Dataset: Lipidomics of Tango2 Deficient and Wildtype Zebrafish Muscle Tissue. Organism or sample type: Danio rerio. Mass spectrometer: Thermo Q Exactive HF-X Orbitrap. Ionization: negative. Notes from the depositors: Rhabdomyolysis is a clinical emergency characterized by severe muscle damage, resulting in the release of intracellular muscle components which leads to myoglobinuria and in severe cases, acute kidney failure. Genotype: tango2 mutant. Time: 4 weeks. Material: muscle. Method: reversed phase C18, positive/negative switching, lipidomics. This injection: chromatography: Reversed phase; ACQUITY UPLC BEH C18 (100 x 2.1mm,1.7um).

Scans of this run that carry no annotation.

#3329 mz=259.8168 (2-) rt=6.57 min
# mz,height
158.8454,0.01
160.8423,0.01
192.9908,0.01
199.0380,0.01
203.8317,0.02
215.2128,0.09
215.2389,0.04
217.8509,0.01
218.9877,0.01
221.8426,1.00
223.8396,0.65
223.8662,0.01
238.9932,0.01
259.8175,0.03

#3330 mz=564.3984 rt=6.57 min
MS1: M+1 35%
# mz,height
60.9254,0.17
79.8683,0.11
215.1819,0.28
215.2152,1.00
215.2490,0.28
564.3961,0.22

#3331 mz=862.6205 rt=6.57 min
# mz,height
60.9213,0.43
60.9258,0.94
60.9290,0.50
116.9650,0.42
138.0412,0.36
213.0142,0.68
319.9784,0.41
435.0258,0.40
469.4041,0.53
702.5798,1.00
785.2417,0.51

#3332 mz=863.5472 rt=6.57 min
# mz,height
60.9245,1.00
62.0563,0.31
213.0153,0.57
366.9676,0.36
435.0276,0.51
702.6216,0.80

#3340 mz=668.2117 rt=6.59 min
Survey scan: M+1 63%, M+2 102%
# mz,height
51.9461,0.03
51.9489,0.03
60.9255,0.06
60.9289,0.05
160.8416,1.00
198.0566,0.03
222.0841,0.03
316.7572,0.03
318.9130,0.03
357.1095,0.03
401.7895,0.03
416.0754,0.08
668.2062,0.13

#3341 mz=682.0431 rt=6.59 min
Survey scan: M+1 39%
# mz,height
60.9269,0.13
112.0260,0.04
143.0107,0.20
160.8419,0.06
169.1296,0.05
213.0143,0.31
229.0108,0.07
453.0339,1.00
453.1057,0.08
650.0541,0.10
682.0444,0.47

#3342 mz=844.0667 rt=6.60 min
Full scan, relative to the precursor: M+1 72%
# mz,height
60.9263,0.60
60.9292,0.78
135.0078,0.45
157.0349,0.50
157.1643,0.50
301.0620,0.54
301.7053,1.00
349.8440,0.55
514.6224,0.54
701.7941,0.76

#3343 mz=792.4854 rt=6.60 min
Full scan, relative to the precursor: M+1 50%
# mz,height
60.9272,0.97
108.1228,0.41
247.1712,0.62
277.2178,1.00
539.0678,0.40
644.1183,0.39
701.9509,0.56
702.0645,0.50

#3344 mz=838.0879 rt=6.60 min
# mz,height
60.9242,1.00
130.8996,0.36
166.8144,0.38
430.3909,0.44
520.4368,0.39
702.0055,0.68
726.2192,0.45
838.0878,0.88

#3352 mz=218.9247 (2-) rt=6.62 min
# mz,height
157.8847,0.06
158.8932,0.07
159.8931,0.07
160.8416,1.00
170.9869,0.12
174.9890,0.24
175.0372,0.08
178.9925,0.17
184.8767,0.07
190.9921,0.07
198.9815,0.12
198.9996,0.20
201.8349,0.10
202.8872,0.11

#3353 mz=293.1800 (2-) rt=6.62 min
# mz,height
60.6895,0.01
60.6924,0.02
96.9592,0.54
132.4272,0.01
167.1665,0.01
193.1596,0.01
200.9524,0.01
216.5409,0.04
216.5673,0.04
227.7258,0.01
244.9837,0.01
252.9900,0.04
272.9998,0.05
293.1798,1.00

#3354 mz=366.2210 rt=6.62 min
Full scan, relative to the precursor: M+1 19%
# mz,height
215.7505,0.04
215.7775,0.03
326.9906,0.01
347.0122,0.02
351.1451,0.01
351.1970,0.14
366.2207,1.00

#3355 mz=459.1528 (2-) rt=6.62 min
# mz,height
54.8236,0.03
60.9263,0.06
60.9291,0.05
89.5984,0.04
91.8151,0.03
114.6506,0.03
162.8385,0.08
215.4282,0.03
222.8512,0.06
245.0910,1.00
357.3928,0.03
398.9871,0.04
418.9799,0.04
459.1546,0.27

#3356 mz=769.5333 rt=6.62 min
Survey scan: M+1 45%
# mz,height
60.9223,0.17
60.9252,0.16
96.9598,0.10
165.0223,0.12
169.1009,0.10
241.8164,0.11
255.2339,1.00
513.2881,0.14
674.8806,0.11
701.2730,0.18
769.5292,0.38

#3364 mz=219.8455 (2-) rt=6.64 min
# mz,height
125.8724,0.01
129.8663,0.01
159.8933,0.01
160.8416,0.18
184.8761,0.01
201.8347,0.01
201.8807,0.01
202.8872,0.02
219.8455,1.00

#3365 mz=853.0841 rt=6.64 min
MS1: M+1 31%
# mz,height
78.9582,0.17
213.0138,0.17
218.9235,0.56
353.4283,0.12
525.0231,0.13
853.0875,1.00

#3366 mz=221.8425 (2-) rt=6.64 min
# mz,height
60.8130,0.01
154.9915,0.01
161.8940,0.01
162.8386,0.27
176.8364,0.03
184.8761,0.01
186.8730,0.01
202.8878,0.01
203.8320,0.02
203.8754,0.01
204.8835,0.01
215.4584,0.03
219.8454,0.01
221.8425,1.00

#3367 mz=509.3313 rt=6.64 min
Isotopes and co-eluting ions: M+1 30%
# mz,height
60.9267,0.05
72.9799,0.03
79.9564,0.98
80.9642,0.06
159.1436,0.03
163.0760,0.14
243.0343,0.15
367.1795,0.03
448.9938,0.03
509.3319,1.00

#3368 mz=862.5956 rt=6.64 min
# mz,height
60.9250,1.00
84.9349,0.41
159.1089,0.44
213.0148,0.75
332.3341,0.35
367.0153,0.35
458.2823,0.42
701.7676,0.38
701.8848,0.58

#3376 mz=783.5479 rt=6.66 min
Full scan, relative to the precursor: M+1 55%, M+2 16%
# mz,height
60.9261,0.04
60.9294,0.04
96.9591,0.02
127.8827,0.02
140.0569,0.02
225.8472,0.02
228.9855,0.02
269.2490,1.00
513.2881,0.08
701.8540,0.03
746.1698,0.02
783.5467,0.45

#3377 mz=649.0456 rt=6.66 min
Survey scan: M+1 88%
# mz,height
53.9696,0.01
64.0848,0.02
74.8909,0.01
213.0140,0.03
215.9218,0.11
215.9477,0.04
327.0052,0.02
347.0102,0.03
435.0227,0.19
629.0415,0.04
649.0461,1.00

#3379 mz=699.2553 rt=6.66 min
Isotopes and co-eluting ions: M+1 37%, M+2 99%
# mz,height
60.9266,0.15
125.8726,0.13
160.8418,1.00
214.0792,0.07
241.8843,0.09
388.7728,0.07
699.2548,0.33

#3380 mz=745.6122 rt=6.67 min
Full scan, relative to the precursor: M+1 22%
# mz,height
53.8058,0.59
60.9234,0.92
80.1188,0.53
94.1731,0.65
104.5760,0.55
117.6123,0.54
134.3552,0.54
701.4471,1.00

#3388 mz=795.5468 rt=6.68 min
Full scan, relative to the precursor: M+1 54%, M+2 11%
# mz,height
96.9601,0.06
119.9023,0.05
132.1257,0.05
215.1590,0.48
215.1854,0.34
281.2489,1.00
342.9889,0.06
513.2958,0.06
795.5459,0.49

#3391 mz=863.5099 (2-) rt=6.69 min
# mz,height
132.9776,0.11
216.5259,1.00
277.9187,0.12
367.0114,0.13
435.0194,0.24
1160.3058,0.13

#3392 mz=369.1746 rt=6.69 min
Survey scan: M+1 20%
# mz,height
59.0128,0.06
83.0492,0.05
84.9376,0.10
99.9249,0.52
100.9325,0.21
115.9201,0.23
116.9277,1.00
300.9911,0.06
307.3014,0.06
308.9948,0.07
328.9872,0.14
348.9928,0.07
357.1773,0.06
369.1750,0.91

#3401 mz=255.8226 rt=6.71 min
# mz,height
201.8351,0.02
217.8492,0.02
219.8455,1.00
255.8233,0.01

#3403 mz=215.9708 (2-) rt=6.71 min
# mz,height
60.5766,0.02
69.0700,0.02
80.9153,0.02
125.8725,1.00
126.8804,0.07
156.8931,0.02
157.8625,0.29
170.8710,0.04
172.9932,0.04
184.8579,0.02
195.9910,0.02
201.8643,0.02
219.0675,0.08
219.0910,0.04

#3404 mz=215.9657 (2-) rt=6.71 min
# mz,height
60.5749,0.02
61.9873,0.02
80.9155,0.02
122.8937,0.02
125.8725,1.00
126.8804,0.07
145.0262,0.02
156.8943,0.02
157.8627,0.29
170.8696,0.05
170.8862,0.02
172.9922,0.03
184.8577,0.02
219.0516,0.03

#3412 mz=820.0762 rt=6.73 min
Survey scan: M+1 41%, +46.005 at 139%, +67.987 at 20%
# mz,height
60.9296,0.14
60.9330,0.10
215.0266,0.51
215.0531,0.48
275.2023,0.16
276.2061,0.13
301.7099,0.09
355.6581,0.06
820.0748,1.00

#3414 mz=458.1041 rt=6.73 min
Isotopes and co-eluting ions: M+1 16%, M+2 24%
# mz,height
61.9666,0.01
139.9392,0.02
160.8416,0.07
162.8386,1.00
222.8489,0.09
423.1380,0.02
458.1040,0.34

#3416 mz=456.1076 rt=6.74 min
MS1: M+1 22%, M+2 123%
# mz,height
59.0128,0.06
125.8725,0.02
127.8428,0.01
160.8416,1.00
184.8758,0.02
215.7641,0.15
220.8536,0.10
397.1176,0.04
401.8951,0.02
421.1358,0.03
456.1058,0.38

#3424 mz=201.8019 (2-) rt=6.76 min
# mz,height
61.9873,0.02
141.8676,0.04
159.8782,0.02
159.8931,0.15
164.8357,1.00
166.8328,0.31
184.8760,0.02
201.8020,0.84
218.6783,0.02
219.8460,0.07

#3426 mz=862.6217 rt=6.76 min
# mz,height
60.9239,0.56
97.0326,0.40
102.0909,0.38
213.0148,1.00
280.1313,0.52
435.0194,0.48
701.7654,0.70

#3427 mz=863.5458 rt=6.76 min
# mz,height
60.9267,1.00
213.0143,0.98
315.3151,0.36
315.7557,0.32
351.2654,0.39
373.2217,0.32
396.2372,0.32
478.3810,0.38
701.4676,0.46

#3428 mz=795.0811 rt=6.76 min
# mz,height
60.9251,0.25
65.9803,0.12
117.9900,0.10
281.2490,1.00
351.8225,0.11
701.4525,0.14
795.0818,0.33

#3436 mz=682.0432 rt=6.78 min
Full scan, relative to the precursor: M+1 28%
# mz,height
51.0255,0.04
60.9276,0.09
143.0105,0.25
160.8427,0.04
209.2182,0.05
213.0145,0.38
229.0106,0.06
239.0122,0.06
301.7034,0.13
453.0339,1.00
650.0513,0.10
682.0436,0.54

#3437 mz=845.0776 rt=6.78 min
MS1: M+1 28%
# mz,height
60.9313,0.32
60.9343,0.67
64.9422,0.28
72.9873,0.34
128.8790,0.34
373.2154,0.30
497.5211,0.35
593.5158,0.30
694.9473,0.34
709.4715,1.00
792.9521,0.30
845.0886,0.68

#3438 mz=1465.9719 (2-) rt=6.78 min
# mz,height
301.7038,1.00
338.8287,0.41
367.6325,0.41
408.2743,0.48
702.2522,0.69
740.7665,0.45
1068.0922,0.38

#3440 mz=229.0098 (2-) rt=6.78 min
# mz,height
80.9158,0.27
92.9948,0.03
99.9250,0.03
100.9251,0.04
125.8722,0.06
157.8627,0.02
161.0015,0.02
180.9907,0.02
181.8976,0.02
188.9970,0.04
204.8843,0.04
209.0037,0.04
218.7388,0.03
229.0101,1.00

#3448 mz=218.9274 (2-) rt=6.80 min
# mz,height
60.6346,0.07
129.8662,0.11
158.8924,0.07
160.8417,1.00
170.9874,0.15
174.9896,0.28
175.0364,0.08
178.9926,0.20
184.8754,0.08
190.9923,0.10
198.9817,0.15
198.9993,0.18
201.8349,0.12
202.8868,0.10

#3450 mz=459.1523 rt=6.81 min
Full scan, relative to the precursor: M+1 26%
# mz,height
154.9453,0.03
162.8387,0.36
218.9944,0.14
219.0179,0.06
222.8525,0.03
245.0910,1.00
245.1189,0.06
418.9843,0.05

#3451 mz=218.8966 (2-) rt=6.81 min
# mz,height
60.9273,0.17
129.8662,0.13
158.8930,0.11
160.8417,1.00
170.9872,0.17
174.9893,0.46
175.0374,0.21
178.9921,0.27
184.8763,0.12
190.9917,0.21
198.9814,0.29
198.9996,0.36
201.8353,0.32
202.8878,0.11

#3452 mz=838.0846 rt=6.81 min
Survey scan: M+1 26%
# mz,height
60.9254,1.00
287.8011,0.40
351.0953,0.37
372.2742,0.37
519.3342,0.38
584.4502,0.39
605.2118,0.39
701.8122,0.54
701.9301,0.46
838.0840,0.98

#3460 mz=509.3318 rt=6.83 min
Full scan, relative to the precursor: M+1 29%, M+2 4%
# mz,height
53.9233,0.01
79.9564,0.91
80.9641,0.08
163.0761,0.16
218.9756,0.06
243.0337,0.15
509.3315,1.00

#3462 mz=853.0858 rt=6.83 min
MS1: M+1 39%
# mz,height
189.9606,0.10
198.9430,0.09
213.0147,0.18
215.7684,0.18
215.7939,1.00
237.8687,0.11
380.1053,0.10
448.5352,0.10
742.0905,0.10
853.0912,0.89

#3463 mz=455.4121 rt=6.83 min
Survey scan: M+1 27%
# mz,height
59.0128,0.95
152.9955,0.13
160.8417,1.00
208.9990,0.06
217.0048,0.40
220.8535,0.21
237.9895,0.06
349.7321,0.06
395.3910,0.06
414.9892,0.09
455.4123,0.35

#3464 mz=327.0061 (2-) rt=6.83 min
# mz,height
58.2363,0.02
60.6598,0.04
62.8580,0.02
67.9042,0.02
130.7790,0.02
162.6731,0.02
181.6831,0.02
216.9902,0.10
217.0169,0.06
240.9902,0.04
278.9871,0.03
286.9934,0.13
307.0028,0.29
327.0058,1.00

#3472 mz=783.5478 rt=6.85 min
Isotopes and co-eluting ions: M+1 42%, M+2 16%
# mz,height
60.9281,0.07
79.8743,0.02
96.9591,0.05
269.2495,1.00
296.2531,0.03
327.9603,0.03
394.8958,0.03
445.1269,0.03
513.2913,0.09
783.5472,0.46

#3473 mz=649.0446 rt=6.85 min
# mz,height
60.9235,0.02
60.9266,0.03
88.0676,0.02
213.0141,0.02
301.7043,0.04
347.0148,0.02
367.0183,0.04
435.0228,0.22
463.4099,0.02
550.6578,0.02
580.0522,0.03
629.0392,0.04
649.0460,1.00

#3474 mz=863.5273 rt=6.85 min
# mz,height
98.9586,0.17
114.0833,0.21
130.1261,0.20
213.0133,0.32
214.9910,0.18
215.9200,0.95
215.9473,1.00
284.1166,0.19
301.7015,0.38
350.9293,0.20
633.0931,0.21

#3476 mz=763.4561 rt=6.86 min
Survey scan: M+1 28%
# mz,height
60.9236,0.42
61.9872,0.49
78.9581,0.23
152.9949,0.34
275.2019,0.81
277.2170,1.00
702.2298,0.26

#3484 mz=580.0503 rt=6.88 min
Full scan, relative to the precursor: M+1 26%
# mz,height
71.0753,0.01
129.1529,0.01
142.9622,0.01
261.9301,0.01
367.0366,0.09
448.0906,0.01
491.0452,0.02
544.2982,0.01
559.0389,0.02
560.0428,0.02
580.0501,1.00

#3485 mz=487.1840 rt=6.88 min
# mz,height
53.9760,0.08
73.0397,0.76
85.0394,0.08
128.8998,0.06
172.9785,0.08
173.0577,0.07
219.0971,0.32
259.1070,1.00
428.0885,0.08
487.1841,0.63

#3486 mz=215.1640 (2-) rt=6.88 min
# mz,height
61.9874,0.02
122.8937,0.04
125.8724,1.00
126.8802,0.08
128.9954,0.04
153.1275,0.03
157.8626,0.30
159.0428,0.02
166.9927,0.08
170.8713,0.04
182.8601,0.12
194.9871,0.14
197.1184,0.02
219.1077,0.05

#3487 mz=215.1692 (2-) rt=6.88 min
# mz,height
60.9282,0.04
116.9951,0.03
122.8932,0.05
125.8725,1.00
126.8802,0.06
128.9952,0.04
157.8624,0.33
159.0427,0.03
166.9924,0.10
170.8705,0.03
182.8586,0.12
194.9875,0.18
195.0060,0.04
197.1186,0.03

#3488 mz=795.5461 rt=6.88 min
# mz,height
60.9236,0.40
96.9591,0.16
281.2495,1.00
468.2575,0.15
701.3171,0.31
795.5432,0.46

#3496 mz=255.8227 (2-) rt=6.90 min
# mz,height
201.8349,0.01
217.8502,0.02
218.1071,0.01
219.8456,1.00
255.8226,0.02

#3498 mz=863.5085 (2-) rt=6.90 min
# mz,height
60.1982,0.11
60.7998,0.24
74.1273,0.10
93.2663,0.10
121.2968,0.11
213.0160,0.23
215.5381,1.00
215.5630,0.23
225.0369,0.10
234.9560,0.10
281.5900,0.10
301.6546,0.16
368.5679,0.10
686.5555,0.10

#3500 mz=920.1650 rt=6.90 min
# mz,height
78.9581,0.27
88.8831,0.13
152.9953,1.00
232.8605,0.14
251.0548,0.16
488.1008,0.16
492.5943,0.16
535.3385,0.16
702.1465,0.15
702.2662,0.22
829.1956,0.13
920.1590,0.19

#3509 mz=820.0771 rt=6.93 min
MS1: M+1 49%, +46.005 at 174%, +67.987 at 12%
# mz,height
60.9298,0.10
60.9329,0.13
64.9043,0.08
215.0309,1.00
250.2389,0.07
349.6797,0.06
551.3104,0.07
820.0778,0.44

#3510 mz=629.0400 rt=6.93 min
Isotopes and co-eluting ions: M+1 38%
# mz,height
219.0832,0.04
219.1092,0.04
347.0118,0.02
481.0081,0.02
521.0330,0.02
629.0392,1.00

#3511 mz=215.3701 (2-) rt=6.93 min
# mz,height
60.5755,0.03
122.8931,0.02
125.8725,1.00
126.8803,0.04
128.9951,0.02
157.8625,0.29
159.0428,0.02
166.9927,0.07
170.8703,0.03
182.8600,0.09
194.9872,0.09
195.0058,0.03
197.1182,0.02
219.0993,0.06

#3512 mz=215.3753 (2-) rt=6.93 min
# mz,height
60.5742,0.02
116.9945,0.02
122.8934,0.03
125.8725,1.00
126.8800,0.08
128.9948,0.04
157.8625,0.28
166.9918,0.07
170.8706,0.04
182.8591,0.07
186.8979,0.03
194.9870,0.11
195.0057,0.03
219.0848,0.05

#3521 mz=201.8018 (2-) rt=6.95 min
# mz,height
60.7986,0.01
61.9872,0.01
99.9252,0.01
141.8675,0.05
159.8783,0.02
159.8931,0.16
164.8357,1.00
166.8327,0.32
166.8662,0.01
184.8763,0.03
201.8019,0.91
215.5291,0.01
215.5542,0.05
219.8454,0.12

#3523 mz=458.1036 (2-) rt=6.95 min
# mz,height
55.5085,0.01
60.2032,0.02
77.6890,0.01
106.3552,0.01
160.8418,0.07
162.8386,1.00
185.1896,0.01
211.2846,0.01
216.5667,0.01
218.9955,0.08
222.8510,0.08
423.1359,0.02
458.1039,0.36

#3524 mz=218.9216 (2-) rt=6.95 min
# mz,height
127.8695,0.07
129.8667,0.12
132.9901,0.06
160.8416,1.00
170.9870,0.11
174.9892,0.27
175.0368,0.09
178.9923,0.14
184.8765,0.06
190.9918,0.06
198.9812,0.19
198.9994,0.15
201.8356,0.18
202.8878,0.09

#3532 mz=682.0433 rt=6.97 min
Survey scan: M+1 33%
# mz,height
60.9267,0.10
60.9299,0.08
143.0108,0.18
160.8419,0.07
213.0141,0.43
229.0068,0.04
251.9004,0.04
337.8209,0.05
453.0334,1.00
499.7292,0.05
570.1408,0.05
604.2904,0.04
650.0533,0.08
682.0421,0.60

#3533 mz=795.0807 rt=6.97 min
# mz,height
124.9902,0.16
215.7643,1.00
215.7913,0.92
235.0789,0.15
249.1858,0.38
277.2178,0.62
280.0293,0.18
281.2493,0.57
314.7426,0.20
407.1311,0.17
609.1832,0.18
795.0778,0.44

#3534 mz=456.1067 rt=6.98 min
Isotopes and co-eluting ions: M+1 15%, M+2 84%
# mz,height
59.0128,0.06
60.9288,0.03
127.8694,0.01
160.8416,1.00
220.8533,0.07
352.6598,0.01
383.1022,0.02
421.1392,0.04
456.1057,0.37

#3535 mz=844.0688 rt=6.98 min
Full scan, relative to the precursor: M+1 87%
# mz,height
60.9275,1.00
62.2663,0.35
62.7476,0.31
133.5528,0.34
245.2769,0.36
701.5277,0.52

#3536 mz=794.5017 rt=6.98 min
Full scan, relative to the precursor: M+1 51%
# mz,height
60.9258,0.35
76.9977,0.18
82.8933,0.17
112.0311,0.14
249.1859,0.55
277.2183,1.00
701.5659,0.28
794.5106,0.17

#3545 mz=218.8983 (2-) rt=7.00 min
# mz,height
60.9281,0.14
129.8664,0.18
154.9918,0.13
158.8924,0.11
160.8417,1.00
170.9868,0.13
174.9896,0.36
175.0374,0.13
178.9922,0.27
190.9914,0.10
198.9823,0.31
198.9988,0.33
201.8351,0.27
202.8885,0.10

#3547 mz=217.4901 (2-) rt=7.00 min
# mz,height
60.5867,0.03
68.9946,0.03
125.8722,0.04
127.8696,1.00
128.8771,0.07
133.0447,0.03
145.0269,0.10
156.8944,0.04
158.8461,0.09
159.8596,0.26
172.8675,0.05
172.9925,0.17
181.8964,0.05
197.0023,0.05

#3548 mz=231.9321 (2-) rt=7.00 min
# mz,height
99.9249,0.98
100.9326,0.43
115.9199,0.49
116.9278,0.51
127.8694,0.99
129.9356,0.31
142.9437,0.28
143.9516,0.49
144.9230,0.28
159.8595,0.25
175.9418,1.00
186.9343,0.45
187.9417,0.58
218.6552,0.34

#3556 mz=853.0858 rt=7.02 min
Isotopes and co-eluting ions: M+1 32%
# mz,height
61.9446,0.11
82.8981,0.14
213.0142,0.27
218.9621,0.42
218.9879,0.24
279.2343,0.17
471.0670,0.13
522.7323,0.14
727.8835,0.15
853.0892,1.00

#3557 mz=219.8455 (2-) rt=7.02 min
# mz,height
129.8664,0.01
159.8935,0.01
160.8416,0.13
166.8659,0.01
184.8763,0.01
201.8347,0.02
201.8805,0.01
202.8867,0.01
219.8455,1.00

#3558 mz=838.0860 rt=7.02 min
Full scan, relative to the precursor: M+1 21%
# mz,height
60.9270,0.94
60.9300,0.62
115.9213,0.46
671.8607,0.45
701.6248,0.64
838.0909,1.00

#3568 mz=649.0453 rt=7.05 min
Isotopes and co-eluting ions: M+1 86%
# mz,height
55.9704,0.01
213.0147,0.03
215.9370,0.14
327.0063,0.01
347.0120,0.02
367.0153,0.02
416.9697,0.02
435.0235,0.17
580.0494,0.03
629.0457,0.03
649.0459,1.00

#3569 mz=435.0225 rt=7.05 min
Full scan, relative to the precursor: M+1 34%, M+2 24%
# mz,height
115.0316,0.01
146.0563,0.01
152.9951,0.01
156.8938,0.01
162.8387,0.01
218.9043,0.01
218.9290,0.02
327.0038,0.02
347.0116,0.02
367.0175,0.01
374.9884,0.01
395.0038,0.01
415.0135,0.02
435.0233,1.00

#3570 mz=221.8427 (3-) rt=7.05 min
# mz,height
162.8387,0.19
176.8363,0.03
203.8317,0.02
221.8426,1.00

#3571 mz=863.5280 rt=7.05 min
# mz,height
60.9263,1.00
60.9293,0.54
173.0019,0.38
213.0136,0.54
227.9183,0.37
376.7084,0.40
391.1803,0.45
701.7990,0.66

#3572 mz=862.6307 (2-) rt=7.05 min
# mz,height
60.9237,0.99
60.9266,0.48
82.6993,0.48
127.8722,0.44
167.0092,0.47
213.0146,1.00
231.5014,0.46
234.2699,0.56
235.8449,0.47
620.8260,0.48
701.8889,0.78
790.5541,0.53

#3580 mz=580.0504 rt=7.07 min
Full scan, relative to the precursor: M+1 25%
# mz,height
56.0334,0.01
59.0420,0.01
301.7042,0.01
367.0351,0.09
491.0493,0.01
559.0370,0.01
560.0430,0.02
580.0500,1.00

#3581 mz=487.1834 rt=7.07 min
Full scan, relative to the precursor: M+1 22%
# mz,height
73.0397,0.89
85.0397,0.15
160.8415,0.10
164.9909,0.08
173.0575,0.12
219.0967,0.37
259.1070,1.00
301.7027,0.08
358.3807,0.08
384.8953,0.09
394.8127,0.07
426.9930,0.11
459.1172,0.07
487.1838,0.69

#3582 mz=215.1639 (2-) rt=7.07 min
# mz,height
116.9950,0.03
122.8933,0.04
125.8725,1.00
126.8805,0.06
128.9945,0.03
157.8626,0.32
159.0431,0.03
166.9920,0.07
170.8700,0.03
182.8595,0.12
194.9876,0.18
195.0073,0.03
215.1656,0.03
219.1077,0.06

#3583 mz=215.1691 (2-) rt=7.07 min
# mz,height
60.5754,0.04
116.9951,0.04
122.8935,0.04
125.8724,1.00
126.8805,0.06
128.9951,0.06
157.8627,0.31
159.0425,0.05
166.9919,0.10
170.8710,0.04
182.8588,0.14
194.9874,0.19
195.0065,0.04
219.1008,0.08

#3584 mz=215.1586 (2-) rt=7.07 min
# mz,height
122.8935,0.06
125.8724,1.00
126.8804,0.07
128.9950,0.05
157.8626,0.31
159.0422,0.04
166.9923,0.10
170.8702,0.03
182.8597,0.11
186.8978,0.04
194.9875,0.13
195.0066,0.04
197.1189,0.03
219.0728,0.03

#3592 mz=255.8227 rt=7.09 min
# mz,height
112.9848,0.01
201.8343,0.01
215.8519,0.01
215.8787,0.01
217.8499,0.02
219.8455,1.00
255.8230,0.02

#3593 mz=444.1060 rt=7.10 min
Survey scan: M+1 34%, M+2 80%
# mz,height
60.9266,0.03
60.9296,0.03
126.8806,0.02
156.9191,0.02
160.8417,1.00
162.8386,0.31
215.8206,0.02
215.8544,0.11
215.8850,0.04
409.1374,0.04
444.1056,0.38

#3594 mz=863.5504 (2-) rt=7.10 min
# mz,height
60.9270,1.00
60.9301,0.88
71.3781,0.48
74.0780,0.48
138.5995,0.55
194.0749,0.53
213.0143,0.87
218.0244,0.50
314.7383,0.57
435.0211,0.63
702.7805,0.68
736.3392,0.59
749.0740,0.53
